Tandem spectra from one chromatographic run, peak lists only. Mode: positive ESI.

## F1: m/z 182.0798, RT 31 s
91.0521 / 4
119.0473 / 12
119.0687 / 2
123.0423 / 20
136.0742 / 100
137.0775 / 4
147.0428 / 12
165.0529 / 88
166.0578 / 5
182.0791 / 61

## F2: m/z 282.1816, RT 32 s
86.0947 / 22
87.0972 / 2
132.1002 / 100
133.1046 / 6
136.0730 / 5
152.0546 / 13

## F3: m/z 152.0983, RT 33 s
89.0576 / 100
105.0050 / 7
107.0015 / 11
107.0675 / 7
108.0803 / 9
110.0075 / 7
110.0381 / 8
113.9592 / 7
123.0423 / 9
124.0727 / 9
128.0173 / 59
128.0531 / 8
129.1018 / 7
133.0806 / 5
135.0239 / 22
139.0361 / 9

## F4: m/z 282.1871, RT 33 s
86.0953 / 29
132.1003 / 100
133.1038 / 14
136.0739 / 3
152.0560 / 9

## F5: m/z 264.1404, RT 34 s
86.0941 / 13
87.0296 / 4
98.0959 / 3
128.1048 / 7
131.0557 / 15
132.0989 / 7
133.0482 / 2
182.1143 / 5
190.0697 / 5
200.1264 / 63
201.1249 / 5
202.1297 / 3
210.1060 / 2
218.1366 / 19
219.1444 / 2
228.1214 / 15
246.1313 / 100
247.1359 / 13
248.1359 / 2
264.1421 / 20

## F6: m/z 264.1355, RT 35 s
86.0965 / 10
87.0288 / 2
88.0363 / 3
108.0438 / 4
128.1091 / 6
131.0575 / 7
132.1010 / 6
133.1019 / 2
144.0593 / 2
174.1090 / 2
182.1182 / 5
190.0680 / 2
200.1269 / 56
201.1299 / 9
218.1377 / 15
219.1374 / 2
228.1232 / 13
229.1268 / 2
246.1314 / 100
247.1347 / 8

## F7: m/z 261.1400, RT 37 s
84.0793 / 5
86.0950 / 73
87.0977 / 10
100.0501 / 6
100.0810 / 7
101.0717 / 6
105.0429 / 6
114.0607 / 10
122.9559 / 6
129.1031 / 9
130.0472 / 9
130.0824 / 6
131.0534 / 6
132.1012 / 12
143.1168 / 6
147.0609 / 9
147.1126 / 19
148.0569 / 27
168.0611 / 5
171.1115 / 6
179.0561 / 6
200.1256 / 47
214.0761 / 5
218.9911 / 8
228.1173 / 9
238.0067 / 6
246.1331 / 22
261.1407 / 100

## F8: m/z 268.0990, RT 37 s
119.0367 / 3
133.0484 / 2
136.0601 / 100
136.0927 / 3
137.0432 / 35
152.0531 / 11
153.0381 / 5
182.0844 / 3
204.0724 / 2
223.1062 / 4
251.1996 / 2
268.1021 / 28

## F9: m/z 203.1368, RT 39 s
84.0783 / 3
86.0948 / 100
87.0984 / 4
114.0547 / 2
121.9666 / 3
130.0483 / 10
143.0565 / 2
148.0588 / 4
156.1353 / 11
156.9760 / 2
157.0190 / 3
157.1394 / 3
158.1104 / 2
159.0560 / 3
169.1199 / 2
175.0224 / 3
185.0087 / 4
192.0517 / 3
203.1373 / 56

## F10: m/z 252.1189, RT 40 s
86.0299 / 8
107.0054 / 10
117.0514 / 10
119.0474 / 30
120.0794 / 12
122.0549 / 8
123.0426 / 21
125.0880 / 8
128.0688 / 18
133.0449 / 8
135.0654 / 31
136.0603 / 98
137.0445 / 66
137.0690 / 17
165.0566 / 24
176.9026 / 10
179.1308 / 13
182.0760 / 24
188.1043 / 18
206.0350 / 9
206.1170 / 100
208.0955 / 19
209.1257 / 9
217.0652 / 13
243.0727 / 9
245.1539 / 10
246.0739 / 10
252.1221 / 52

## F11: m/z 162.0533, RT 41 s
81.0690 / 5
90.9474 / 7
103.0371 / 8
112.0225 / 7
113.9413 / 7
116.0524 / 15
122.0405 / 8
131.0160 / 8
133.0723 / 4
134.0593 / 10
136.0739 / 7
144.0432 / 14
162.0540 / 100

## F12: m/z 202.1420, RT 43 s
84.0791 / 6
85.0494 / 4
86.0950 / 58
87.0413 / 5
90.9456 / 3
101.0207 / 4
130.0488 / 4
138.1225 / 5
155.0686 / 7
156.1083 / 3
156.1372 / 100
157.0130 / 10
157.1208 / 5
157.1420 / 6
158.1130 / 4
172.9480 / 4
173.1278 / 5
175.0283 / 7
183.0189 / 7
184.1327 / 5
184.1649 / 4
193.0373 / 8
202.1427 / 67

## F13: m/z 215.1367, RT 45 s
84.0766 / 7
115.0844 / 5
116.0467 / 6
116.0708 / 68
117.0671 / 6
118.0783 / 7
128.0664 / 5
128.1050 / 9
165.0015 / 4
168.9952 / 6
169.0508 / 6
169.9984 / 6
172.9862 / 6
175.0240 / 4
191.1101 / 6
193.0367 / 5
197.0423 / 4
198.1831 / 6
215.1372 / 100

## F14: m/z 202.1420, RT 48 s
77.0359 / 2
85.0886 / 3
86.0948 / 18
88.0733 / 6
100.0742 / 3
110.0955 / 3
112.1088 / 3
118.9754 / 3
125.0690 / 3
136.1081 / 3
156.1006 / 3
156.1360 / 100
157.1407 / 8
171.0620 / 3
172.1167 / 4
202.1421 / 87

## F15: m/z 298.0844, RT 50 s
87.0541 / 100
108.0489 / 39
122.0206 / 32
135.0246 / 36
139.1098 / 44
148.0276 / 52
152.0585 / 70
162.0556 / 38
162.0858 / 42
165.0470 / 44
166.0913 / 35
167.0913 / 38
173.0525 / 32
182.0800 / 45
191.0821 / 32
192.1001 / 67
202.1398 / 48
204.0974 / 32
205.0835 / 32
207.1084 / 41
217.1052 / 33
226.0697 / 95
236.0803 / 33
257.2491 / 56
258.0574 / 35
261.0824 / 33
279.0935 / 61
280.0881 / 56

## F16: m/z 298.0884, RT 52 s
91.0512 / 4
111.0392 / 5
120.0786 / 13
131.0466 / 5
134.0957 / 5
136.0751 / 6
142.0348 / 4
152.0555 / 8
154.0610 / 4
166.0862 / 15
174.0906 / 6
182.9021 / 6
183.1502 / 6
188.0667 / 5
199.0739 / 4
200.0885 / 5
205.9738 / 5
206.0714 / 4
210.0833 / 4
226.0675 / 20
226.1142 / 4
227.9872 / 7
251.1062 / 4
253.0573 / 4
257.2451 / 4
262.0654 / 5
263.0829 / 4
298.0873 / 100

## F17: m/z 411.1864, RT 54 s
116.0670 / 3
121.0231 / 6
166.0845 / 4
168.0874 / 5
183.0008 / 3
204.0867 / 3
206.9634 / 3
222.0391 / 6
235.0756 / 3
245.1187 / 4
246.0841 / 4
247.1062 / 2
249.0344 / 3
250.1269 / 2
279.1054 / 3
315.0298 / 3
328.1026 / 3
341.2334 / 3
368.0108 / 3
373.1759 / 4
374.1039 / 4
382.8019 / 2
392.1738 / 3
403.2330 / 5
409.1638 / 3
409.2212 / 3
409.2481 / 4
411.1834 / 100

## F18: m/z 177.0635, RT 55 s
88.0071 / 8
129.0264 / 8
133.0674 / 14
146.9566 / 8
153.0134 / 8
158.1144 / 12
159.0926 / 7
177.0623 / 100

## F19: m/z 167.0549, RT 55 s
103.0528 / 3
120.0791 / 100
121.0830 / 12
131.0467 / 3
149.0592 / 3
167.0548 / 7

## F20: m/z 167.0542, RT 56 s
103.0531 / 2
120.0790 / 100
121.0818 / 13
131.0465 / 2
149.0576 / 4
167.0547 / 10

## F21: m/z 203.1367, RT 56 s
86.0949 / 12
87.0987 / 3
88.0739 / 4
112.0843 / 3
114.0871 / 5
115.0789 / 3
117.0545 / 5
117.9506 / 3
128.0664 / 6
128.1428 / 2
129.1029 / 3
129.1434 / 3
131.0491 / 2
132.0457 / 2
132.1007 / 30
138.1239 / 4
145.9250 / 2
155.0797 / 2
155.9708 / 2
156.0905 / 3
156.1375 / 100
157.1385 / 18
158.0917 / 2
166.0779 / 2
175.1155 / 9
184.0604 / 3

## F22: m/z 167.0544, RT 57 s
103.0530 / 3
110.0324 / 2
120.0791 / 100
121.0826 / 17
131.0463 / 4
149.0594 / 5
167.0544 / 14

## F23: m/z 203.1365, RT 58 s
85.9308 / 3
86.0957 / 6
87.0662 / 3
116.0689 / 3
128.1428 / 3
132.0998 / 23
156.1363 / 100
157.1361 / 20
172.1191 / 2
203.1367 / 23

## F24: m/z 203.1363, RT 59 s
84.0786 / 3
86.0943 / 20
87.0671 / 2
87.0972 / 3
88.0727 / 2
97.0308 / 3
97.0573 / 3
98.0575 / 3
100.0743 / 6
101.0784 / 4
114.0837 / 2
117.0533 / 2
125.0968 / 3
132.1007 / 30
133.0599 / 2
138.1245 / 6
156.1367 / 100
157.0518 / 2
157.1352 / 31
160.9680 / 4
182.9199 / 3
185.1155 / 2
186.1089 / 2
195.1223 / 2
203.1395 / 39

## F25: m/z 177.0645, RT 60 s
82.9793 / 5
84.9561 / 6
114.9448 / 8
119.0495 / 9
132.0030 / 8
133.0729 / 7
141.9607 / 6
142.0590 / 5
158.9625 / 19
177.0646 / 100

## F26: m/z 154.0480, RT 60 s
108.0464 / 9
119.0464 / 5
130.0148 / 4
139.0696 / 5
154.0486 / 100

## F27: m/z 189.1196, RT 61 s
75.0524 / 14
86.0947 / 9
102.0432 / 5
116.0141 / 5
118.9350 / 3
132.1010 / 41
143.1144 / 100
144.1185 / 5
148.9644 / 6
149.9668 / 3
162.0923 / 5
162.1119 / 4
165.1093 / 5
171.0405 / 5
171.1101 / 9
172.1141 / 7

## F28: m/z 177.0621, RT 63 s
119.0480 / 11
130.9617 / 4
131.0615 / 6
132.0683 / 4
133.0580 / 5
136.9284 / 5
145.0891 / 9
150.0136 / 6
177.0636 / 100

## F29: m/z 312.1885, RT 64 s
84.0423 / 7
109.0988 / 6
117.0581 / 5
119.0461 / 8
120.0534 / 6
122.0592 / 6
124.0594 / 7
126.0561 / 13
136.0776 / 13
137.0683 / 7
147.1104 / 6
149.0179 / 6
165.0507 / 7
171.1109 / 11
177.0549 / 6
182.0853 / 14
197.1255 / 53
201.1104 / 6
207.1277 / 8
213.1205 / 100
245.1054 / 6
283.0574 / 6
288.0222 / 12
292.1113 / 6
293.1158 / 9
294.1550 / 11
297.1485 / 6
312.1881 / 54

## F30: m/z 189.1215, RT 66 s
86.0935 / 38
98.9758 / 7
102.9485 / 5
109.0993 / 7
118.0842 / 8
121.9687 / 7
132.1001 / 100
133.1075 / 5
142.9787 / 8
143.1165 / 73
144.1188 / 16
146.9842 / 6
152.9504 / 6
171.1073 / 31
182.9575 / 5
189.1211 / 70

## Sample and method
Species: Homo sapiens
Mass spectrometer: maXis
Study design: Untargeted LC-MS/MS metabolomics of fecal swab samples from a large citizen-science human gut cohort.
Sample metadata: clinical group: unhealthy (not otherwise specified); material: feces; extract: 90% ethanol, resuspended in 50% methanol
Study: AmericanGut3K dataset
